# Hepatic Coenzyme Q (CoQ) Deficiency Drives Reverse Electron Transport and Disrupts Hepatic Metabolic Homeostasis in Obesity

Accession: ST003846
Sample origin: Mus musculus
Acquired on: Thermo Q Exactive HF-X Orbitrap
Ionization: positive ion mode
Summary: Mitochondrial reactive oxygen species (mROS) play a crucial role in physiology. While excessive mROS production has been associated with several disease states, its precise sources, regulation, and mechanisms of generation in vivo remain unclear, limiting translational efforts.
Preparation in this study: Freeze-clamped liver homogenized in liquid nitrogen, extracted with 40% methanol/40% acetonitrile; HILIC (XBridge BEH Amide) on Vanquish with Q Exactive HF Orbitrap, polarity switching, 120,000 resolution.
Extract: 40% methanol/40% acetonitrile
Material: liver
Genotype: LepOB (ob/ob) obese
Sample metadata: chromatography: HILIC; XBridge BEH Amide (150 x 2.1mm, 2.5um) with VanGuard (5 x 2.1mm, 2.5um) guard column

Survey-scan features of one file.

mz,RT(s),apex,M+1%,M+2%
126.047,269,8.0e4,-,-
118.102,269,6.8e4,-,-
110.008,269,6.4e4,-,-
176.066,269,6.2e4,-,-
130.050,269,5.5e4,-,-
118.100,269,5.3e4,-,-
284.207,269,4.3e4,-,-
585.556,269,4.2e4,41,-
400.898,269,4.0e4,-,-
126.039,269,4.0e4,39,-
659.054,269,3.5e4,-,-
525.044,269,3.5e4,-,-
313.963,269,3.4e4,-,-
395.025,269,2.7e4,-,-
650.059,269,2.5e4,-,-
109.015,269,2.4e4,-,-
80.965,269,2.4e4,-,-
270.010,269,2.2e4,-,-
248.043,269,1.5e4,-,-
328.148,269,1.4e4,-,-
125.997,270,1.7e5,-,-
111.092,270,1.1e5,-,-
399.199,270,9.1e4,-,-
388.018,270,7.8e4,-,-
125.971,270,4.9e4,-,-
297.087,270,3.7e4,-,-
246.134,270,2.3e4,-,-
206.067,270,2.2e4,-,-
328.233,270,2.0e4,-,-
390.016,270,1.9e4,-,-
230.070,270,1.7e4,-,-
180.008,270,1.7e4,-,-
117.769,270,1.7e4,-,-
118.405,270,1.7e4,-,-
113.060,270,1.4e4,-,-
261.181,272,1.1e5,-,-
386.020,272,1.0e5,-,-
378.210,272,1.0e5,-,-
670.045,272,6.2e4,-,-
236.162,272,5.3e4,-,-
96.079,272,5.0e4,-,-
125.945,272,3.8e4,-,-
476.951,272,3.6e4,-,-
126.100,272,3.6e4,-,-
163.075,272,3.3e4,-,-
117.771,272,2.5e4,-,-
252.036,272,2.5e4,-,-
118.404,272,2.3e4,-,-
126.044,272,2.2e4,-,-
96.081,272,2.0e4,-,-
839.023,272,1.9e4,-,-
262.061,272,1.7e4,-,-
327.008,272,1.4e4,-,-
309.967,273,1.8e5,8,-
216.054,273,7.5e4,-,-
166.084,273,6.8e4,-,-
258.144,273,4.0e4,-,-
179.064,273,3.3e4,-,-
312.969,273,1.6e4,-,-
92.037,273,1.4e4,-,-
118.065,274,8.8e4,-,-
283.163,274,6.3e4,-,-
118.068,274,4.4e4,-,-
222.071,274,3.9e4,-,-
567.012,274,3.8e4,-,-
204.058,274,3.4e4,-,-
273.121,274,3.3e4,-,-
298.057,274,2.8e4,-,-
122.097,274,2.7e4,-,-
125.016,274,2.0e4,-,-
672.040,274,1.5e4,-,-
420.015,275,1.6e5,-,-
441.997,275,8.7e4,-,-
290.157,275,8.2e4,-,-
692.027,275,3.1e4,-,-
84.081,275,2.0e4,-,-
80.050,275,1.8e4,-,-
257.072,275,1.6e4,-,-
104.959,275,1.4e4,-,-
295.000,277,1.2e5,-,-
463.979,277,8.8e4,-,-
125.108,277,5.8e4,-,-
356.975,277,3.9e4,-,-
234.918,277,2.5e4,-,-
497.955,277,1.8e4,-,-
346.233,277,1.6e4,-,-
130.086,278,1.1e5,-,-
588.994,278,3.5e4,-,-
714.008,278,2.7e4,-,-
275.950,278,1.9e4,-,-
207.159,278,1.8e4,-,-
157.134,278,1.5e4,-,-
102.128,279,1.5e5,-,-
246.181,279,3.7e4,-,-
104.071,279,3.0e4,-,-
476.204,279,2.1e4,-,-
140.997,279,1.7e4,-,-
133.080,279,1.6e4,-,-
314.147,279,1.5e4,-,-
196.145,279,1.4e4,-,-
128.954,281,1.7e5,-,-
316.982,281,1.6e5,-,-
209.978,281,8.6e4,-,-
210.899,281,4.7e4,-,-
212.897,281,4.0e4,-,-
269.933,281,3.1e4,-,-
187.012,281,2.4e4,-,-
309.926,281,1.8e4,-,-
318.978,281,1.7e4,-,-
330.137,281,1.7e4,-,-
172.097,281,1.5e4,-,-
204.940,281,1.4e4,-,-
74.072,282,1.3e5,-,-
123.965,282,1.1e5,-,-
118.123,282,4.5e4,-,-
189.052,282,3.5e4,-,-
108.081,282,3.5e4,-,-
152.071,282,3.2e4,-,-
610.976,282,3.0e4,-,-
300.126,282,1.9e4,-,-
735.991,282,1.8e4,-,-
343.004,282,1.5e4,-,-
113.060,282,1.4e4,-,-
179.005,284,1.4e5,-,-
205.170,284,1.6e4,-,-
416.929,284,1.4e4,-,-
359.124,285,5.5e4,-,-
265.116,285,3.1e4,-,-
211.980,285,2.9e4,-,-
152.949,285,2.7e4,-,-
162.993,285,2.2e4,-,-
163.123,285,1.5e4,-,-
215.126,285,1.5e4,-,-
138.111,285,1.3e4,-,-
133.032,286,1.0e5,-,-
268.998,286,8.1e4,-,-
234.197,286,2.7e4,-,-
288.087,286,2.5e4,-,-
430.162,286,2.1e4,-,-
117.103,286,1.9e4,-,-
288.916,286,1.8e4,-,-
751.956,286,1.7e4,-,-
700.627,286,1.4e4,-,-
194.079,286,1.3e4,-,-
217.163,286,1.3e4,-,-
99.092,288,5.7e4,-,-
168.150,288,2.6e4,-,-
104.053,288,2.5e4,-,-
263.985,288,2.0e4,-,-
286.918,288,1.9e4,-,-
222.967,288,1.7e4,-,-
140.964,288,1.5e4,-,-
604.959,289,3.5e4,-,-
115.087,289,3.4e4,-,-
102.034,289,2.2e4,-,-
302.974,289,2.2e4,-,-
367.968,289,1.4e4,-,-
223.097,289,1.4e4,-,-
164.007,290,9.9e4,-,-
250.941,290,7.6e4,-,-
156.113,290,6.7e4,-,-
252.939,290,6.0e4,-,-
203.035,290,3.9e4,-,-
729.973,290,2.5e4,-,-
138.993,290,2.4e4,-,-
149.002,290,1.6e4,-,-
205.034,290,1.5e4,-,-
280.954,290,1.3e4,-,-
254.938,290,1.3e4,-,-
271.964,291,7.4e4,-,-
385.254,291,5.9e4,-,-
120.982,291,2.6e4,-,-
94.066,294,1.1e5,-,-
182.075,294,7.6e4,-,-
90.526,294,4.6e4,-,-
358.368,295,4.1e4,32,-
582.977,295,3.4e4,-,-
707.991,295,2.9e4,-,-
196.108,295,2.7e4,-,-
125.997,297,1.1e5,-,-
160.037,297,4.9e4,-,-
286.999,297,2.1e4,-,-
141.983,297,1.8e4,-,-
140.032,297,1.7e4,-,-
166.054,297,1.4e4,-,-
179.995,297,1.4e4,-,-
118.098,298,9.7e4,-,-
99.532,298,3.2e4,-,-
318.191,298,3.0e4,-,-
190.026,298,2.8e4,-,-
362.984,298,2.6e4,-,-
288.087,299,2.4e4,-,-
223.006,301,1.2e5,-,-
148.097,301,1.0e5,-,-
276.181,301,9.4e4,-,-
205.999,301,4.1e4,-,-
126.038,301,2.3e4,-,-
833.006,301,2.2e4,-,-
206.089,301,1.9e4,-,-
247.025,301,1.9e4,-,-
